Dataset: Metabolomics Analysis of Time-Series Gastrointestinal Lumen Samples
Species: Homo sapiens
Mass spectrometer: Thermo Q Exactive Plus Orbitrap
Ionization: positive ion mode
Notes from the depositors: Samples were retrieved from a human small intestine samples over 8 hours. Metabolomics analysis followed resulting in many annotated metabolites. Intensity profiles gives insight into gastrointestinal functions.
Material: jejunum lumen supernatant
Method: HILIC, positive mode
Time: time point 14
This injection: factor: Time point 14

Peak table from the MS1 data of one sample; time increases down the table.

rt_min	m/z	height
12.43	111.0920	1.5e6
12.43	122.0968	8.3e5
12.46	75.1000	1.2e6
12.47	96.0810	2.8e5
12.48	118.0654	2.4e6
12.48	214.1515	2.7e5
12.50	77.0387	2.0e6
12.50	102.1280	2.0e6
12.51	163.1333	9.6e5
12.52	214.1023	1.2e6
12.52	196.1742	2.4e5
12.53	118.0866	1.8e6
12.53	60.0448	7.8e5
12.53	88.1123	6.2e5
12.54	102.1280	2.0e6
12.54	111.0920	1.5e6
12.54	116.1073	7.4e5
12.54	115.1233	6.3e5
12.57	102.1281	1.8e6
12.57	214.0368	3.7e5
12.57	77.0387	1.9e6
12.58	60.0448	7.9e5
12.59	118.0866	1.9e6
12.59	214.0323	7.0e5
12.61	90.0916	2.5e6
12.61	139.1234	1.1e6
12.62	214.0367	3.3e5
12.63	77.0387	1.8e6
12.63	83.0606	4.8e5
12.64	214.1466	6.7e5
12.64	135.1019	6.0e5
12.64	75.1000	1.1e6
12.64	214.1502	5.3e5
12.65	60.0448	7.8e5
12.65	79.0214	4.3e5
12.65	118.0654	2.3e6
12.66	60.0447	8.9e5
12.67	77.0387	1.9e6
12.67	214.1438	4.4e5
12.70	90.0917	2.2e6
12.71	88.1123	6.0e5
12.71	111.0920	1.7e6
12.71	134.1180	3.6e5
12.72	118.0656	1.9e6
12.72	214.1445	4.7e5
12.73	118.0654	2.3e6
12.74	75.1000	1.1e6
12.74	88.1123	6.0e5
12.75	102.1280	1.8e6
12.75	139.1234	1.2e6
12.75	61.0400	3.8e5
12.76	116.1073	6.9e5
12.76	115.1233	5.4e5
12.77	60.0448	8.1e5
12.78	90.0916	2.2e6
12.78	214.0322	7.0e5
12.82	102.1280	1.7e6
12.82	60.0448	8.4e5
12.82	214.0288	2.4e5
12.83	139.1237	1.1e6
12.83	88.1123	5.5e5
12.85	111.0920	1.4e6
12.85	116.1073	6.2e5
12.86	77.0387	1.8e6
12.86	214.1439	4.0e5
12.88	102.1280	1.7e6
12.88	111.0920	1.5e6
12.88	214.1503	5.4e5
12.89	122.0968	1.1e6
12.89	60.0448	9.0e5
12.89	101.0793	5.2e5
12.91	96.0810	2.5e5
12.92	83.0606	5.4e5
12.93	75.1000	1.1e6
12.96	88.1123	6.0e5
12.98	83.0606	5.7e5
12.99	77.0387	2.0e6
12.99	122.0968	1.2e6
12.99	214.1502	5.8e5
12.99	214.0358	5.3e5
13.00	102.1280	1.6e6
13.02	111.0920	1.6e6
13.03	167.1548	5.4e5
13.04	60.0448	9.3e5
13.04	118.0654	2.2e6
13.05	77.0386	1.6e6
13.07	111.0920	1.5e6
13.08	77.0387	1.8e6
13.08	60.0448	8.0e5
13.08	196.1742	2.5e5
13.09	118.0655	2.4e6
13.10	83.0606	5.6e5
13.11	214.1023	1.1e6
13.12	214.0302	5.3e5
13.12	102.1280	1.6e6
13.13	60.0448	9.1e5
13.13	115.1233	4.8e5
13.13	77.0387	1.9e6
13.14	118.0655	2.2e6
13.14	214.0320	5.9e5
13.15	111.0920	1.4e6
13.15	139.1234	1.1e6
13.15	88.1123	5.7e5
13.16	163.1333	9.3e5
13.17	114.0917	5.7e5
13.17	111.0920	1.4e6
13.18	83.0606	6.0e5
13.18	80.9481	3.0e5
13.20	75.1000	9.4e5
13.20	60.0447	8.5e5
13.20	135.1020	5.8e5
13.21	79.0214	3.1e5
13.22	102.1280	1.3e6
13.22	83.0606	5.7e5
13.22	118.0655	2.3e6
13.23	102.1280	1.4e6
13.23	214.1450	4.4e5
13.25	77.0387	1.8e6
13.25	214.0300	4.2e5
13.25	214.1493	6.8e5
13.25	60.0448	8.5e5
13.25	88.1123	5.5e5
13.26	122.0968	1.3e6
13.28	95.0494	5.5e5
13.28	101.0794	4.8e5
13.29	60.0448	8.1e5
13.29	214.1449	5.2e5
13.30	83.0606	6.3e5
13.30	144.9826	5.2e5
13.30	134.1180	2.8e5
13.30	115.1233	4.6e5
13.31	118.0655	2.5e6
13.31	139.1234	1.0e6
13.32	90.0916	8.2e5
13.32	214.0335	6.4e5
13.33	88.1123	5.3e5
13.34	113.1078	2.0e6
13.34	102.1280	1.1e6
13.34	80.9481	3.0e5
13.35	214.1461	5.7e5
13.36	101.0794	4.5e5
13.37	60.0448	8.8e5
13.37	101.0794	4.6e5
13.38	113.1077	2.1e6
13.38	77.0387	1.8e6
13.38	88.1123	5.1e5
13.38	111.0920	1.4e6
13.38	139.1234	1.0e6
13.38	83.0606	6.2e5
13.39	102.1280	1.1e6
13.42	72.0810	2.2e6
13.42	95.0494	4.5e5
13.43	60.0448	9.1e5
13.44	102.1280	1.0e6
13.44	83.0606	6.6e5
13.44	214.1023	1.0e6
13.44	214.0363	3.6e5
13.45	77.0387	1.9e6
13.45	122.0968	1.3e6
13.45	214.1489	6.6e5
13.46	102.1280	1.2e6
13.46	118.0656	2.1e6
13.47	72.0810	2.1e6
13.47	111.0920	1.3e6
13.47	214.1022	9.0e5
13.48	122.0967	1.4e6
13.49	95.0494	4.3e5
13.49	113.1076	1.8e6
13.50	60.0447	7.7e5
13.50	75.1000	6.9e5
13.51	115.1233	4.4e5
13.51	111.0920	1.2e6
13.52	77.0387	1.8e6
13.53	214.0306	6.1e5
13.53	119.0688	2.7e5
13.54	122.0968	1.3e6
13.54	144.9826	5.3e5
13.55	77.0386	1.5e6
13.55	75.1000	7.1e5
13.55	214.1452	5.6e5
13.55	101.0793	5.2e5
13.56	72.0810	1.9e6
13.57	77.0386	1.8e6
13.57	83.0606	6.8e5
13.58	111.0920	1.1e6
13.58	139.1234	8.7e5
13.59	61.0400	2.8e5
13.61	113.1076	1.7e6
13.62	114.0917	5.2e5
13.62	118.0656	2.4e6
13.63	80.9481	3.9e5
13.64	77.0387	1.9e6
13.64	102.1280	8.9e5
13.65	144.9826	5.7e5
13.65	60.0448	9.8e5
13.65	101.0794	4.8e5
13.65	72.0810	1.5e6
13.66	118.0865	9.7e5
13.67	118.0869	9.1e5
13.68	60.0448	9.2e5
